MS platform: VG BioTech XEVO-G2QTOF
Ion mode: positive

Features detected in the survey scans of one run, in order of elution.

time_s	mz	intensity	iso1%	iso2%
49	862.602	6.8e2	-	-
49	293.852	4.0e2	-	-
49	338.840	4.3e2	-	-
49	488.791	5.3e2	49	-
49	543.738	4.6e2	-	-
49	338.850	3.8e2	-	-
49	487.797	6.4e2	-	-
49	236.904	4.6e2	-	-
50	571.760	8.5e2	-	-
50	303.899	5.7e2	-	-
50	351.887	3.8e2	-	-
50	237.914	3.7e2	-	-
50	517.814	3.4e2	-	-
50	571.753	6.7e2	-	-
50	321.871	6.1e2	-	-
50	349.892	5.3e2	-	-
50	153.949	5.0e2	-	-
50	265.926	5.0e2	-	-
50	265.931	5.4e2	-	-
50	110.009	7.1e2	-	-
51	110.071	4.4e2	-	-
51	210.973	4.2e2	-	-
51	151.038	4.8e2	-	-
51	265.023	4.3e2	-	-
51	165.967	7.0e2	-	-
51	189.135	3.7e2	-	-
51	106.051	8.5e2	-	-
51	179.983	6.1e2	-	-
51	200.045	5.2e2	-	-
51	247.916	3.6e2	-	-
51	304.152	5.7e2	-	-
51	365.991	5.2e2	-	-
51	148.080	4.2e2	-	-
51	192.055	8.2e2	-	-
51	207.016	3.4e2	-	-
51	223.989	3.8e2	-	-
51	293.971	3.4e2	-	-
51	143.050	5.4e2	-	-
51	543.137	4.7e2	-	-
51	280.995	3.7e2	-	-
51	167.021	3.4e2	-	-
51	480.090	4.7e2	-	-
51	224.988	4.6e2	-	-
51	365.103	4.1e2	-	-
51	279.987	3.3e2	-	-
52	286.139	5.9e2	-	-
52	480.097	4.3e2	-	-
52	380.003	3.9e2	-	-
52	453.079	7.0e2	-	-
52	110.011	4.8e2	-	-
52	185.032	8.6e2	-	-
52	116.034	3.7e2	-	-
52	315.098	3.3e2	-	-
52	382.084	7.4e2	-	-
52	86.061	5.1e2	-	-
52	198.052	4.5e2	-	-
52	140.544	3.9e2	-	-
52	266.164	4.9e2	-	-
52	116.036	4.2e2	-	-
52	383.080	6.9e2	-	-
52	209.959	3.8e2	-	-
53	184.075	8.2e2	-	-
53	105.111	7.0e2	-	-
53	309.065	3.9e2	-	-
53	365.109	3.8e2	-	-
53	373.037	7.3e2	-	-
53	198.055	5.4e2	-	-
53	109.029	5.4e2	-	-
53	462.181	3.6e2	-	-
53	233.065	3.3e2	-	-
53	175.122	7.9e2	-	-
53	230.577	7.4e2	-	-
53	200.042	6.8e2	-	-
53	543.143	3.6e2	-	-
53	74.061	7.6e2	-	-
53	192.057	6.0e2	-	-
53	397.643	3.8e2	-	-
53	184.072	6.8e2	-	-
53	131.130	4.0e2	-	-
53	309.061	3.8e2	-	-
53	141.959	6.8e2	-	-
53	382.086	4.8e2	-	-
53	163.061	4.0e2	-	-
53	294.004	8.1e2	-	-
54	97.029	4.5e2	-	-
54	410.985	7.7e2	-	-
54	181.072	4.4e2	-	-
54	159.077	4.1e2	-	-
54	779.214	3.5e2	-	-
54	175.118	5.8e2	-	-
54	221.028	4.3e2	-	-
54	166.054	4.2e2	-	-
54	85.029	4.2e2	-	-
54	382.083	4.9e2	-	-
54	85.031	4.5e2	-	-
54	260.119	4.3e2	-	-
55	112.896	3.4e2	-	-
55	322.970	5.8e2	-	-
55	543.120	3.8e2	-	-
55	139.916	3.5e2	-	-
55	203.055	6.2e2	-	-
55	285.018	6.8e2	-	-
56	98.985	3.3e2	-	-
56	457.118	6.1e2	-	-
56	145.050	8.2e2	-	-
56	203.150	3.4e2	-	-
56	285.012	5.0e2	-	-
56	203.153	4.2e2	-	-
57	205.083	7.3e2	-	-
57	556.084	3.9e2	-	-
57	694.274	6.9e2	-	-
57	430.194	6.0e2	-	-
57	232.137	3.4e2	-	-
57	440.138	3.4e2	-	-
57	368.169	5.8e2	-	-
57	556.071	4.8e2	-	-
57	514.167	6.0e2	39	-
57	461.261	5.4e2	-	-
58	514.174	7.8e2	35	-
58	368.165	7.4e2	40	63
58	617.171	5.4e2	-	-
58	255.105	5.4e2	-	-
58	138.054	5.2e2	-	-
58	293.060	5.0e2	-	-
58	694.283	4.7e2	42	-
58	144.067	4.7e2	-	-
58	482.030	4.5e2	-	-
58	247.056	5.0e2	-	-
58	544.142	4.8e2	-	-
58	723.203	4.9e2	-	-
58	370.167	3.8e2	-	-
58	1142.420	6.4e2	-	-
58	541.151	3.6e2	-	-
59	533.157	3.6e2	-	-
59	1142.437	4.7e2	66	-
59	782.303	3.8e2	-	-
59	782.287	5.7e2	-	-
59	363.068	4.9e2	-	-
59	800.313	4.5e2	-	-
59	259.081	5.8e2	-	-
59	98.032	3.8e2	-	-
59	358.103	8.5e2	-	-
59	506.187	3.7e2	-	-
59	211.067	3.6e2	-	-
59	253.073	7.1e2	-	-
59	307.104	6.7e2	-	-
59	241.073	4.9e2	-	-
59	244.129	7.1e2	-	-
59	667.237	4.5e2	-	-
59	101.024	3.6e2	-	-
59	344.083	7.6e2	-	-
59	223.060	7.3e2	21	-
59	172.098	6.3e2	-	-
59	244.092	6.0e2	-	-
59	116.048	5.0e2	-	-
59	738.148	4.8e2	-	-
59	81.035	4.3e2	-	-
59	187.110	4.3e2	-	-
59	667.227	4.1e2	-	-
59	545.137	3.6e2	-	-
59	576.107	3.4e2	-	-
60	118.033	5.3e2	-	-
60	649.216	4.5e2	-	-
60	335.073	3.9e2	-	-
60	115.040	7.4e2	-	-
60	361.136	5.5e2	-	-
60	124.040	4.7e2	-	-
60	161.094	3.5e2	-	-
60	712.207	4.1e2	-	-
60	148.063	3.7e2	-	-
60	525.124	3.6e2	-	-
60	275.996	3.4e2	-	-
60	229.072	5.8e2	-	-
60	199.061	4.4e2	-	-
60	523.184	7.5e2	32	-
60	363.070	7.2e2	10	-
60	705.186	6.6e2	-	-
60	217.120	6.6e2	-	-
60	91.040	6.0e2	-	-
60	256.086	5.1e2	-	-
60	527.154	3.9e2	-	-
60	847.303	4.1e2	-	-
60	348.069	6.7e2	-	-
60	204.088	6.1e2	-	-
60	245.113	5.1e2	-	-
60	553.118	3.6e2	-	-
60	275.991	6.2e2	-	-
60	344.131	4.2e2	-	-
60	883.261	3.7e2	-	-
61	247.084	3.8e2	-	-
61	685.237	5.7e2	-	-
61	120.066	3.9e2	-	-
61	712.200	5.5e2	60	28
61	532.235	4.4e2	-	-
61	71.068	3.6e2	-	-
61	244.095	5.7e2	-	-
61	739.169	4.8e2	-	-
61	130.087	3.8e2	-	-
61	130.051	5.1e2	-	-
61	723.198	5.0e2	21	-
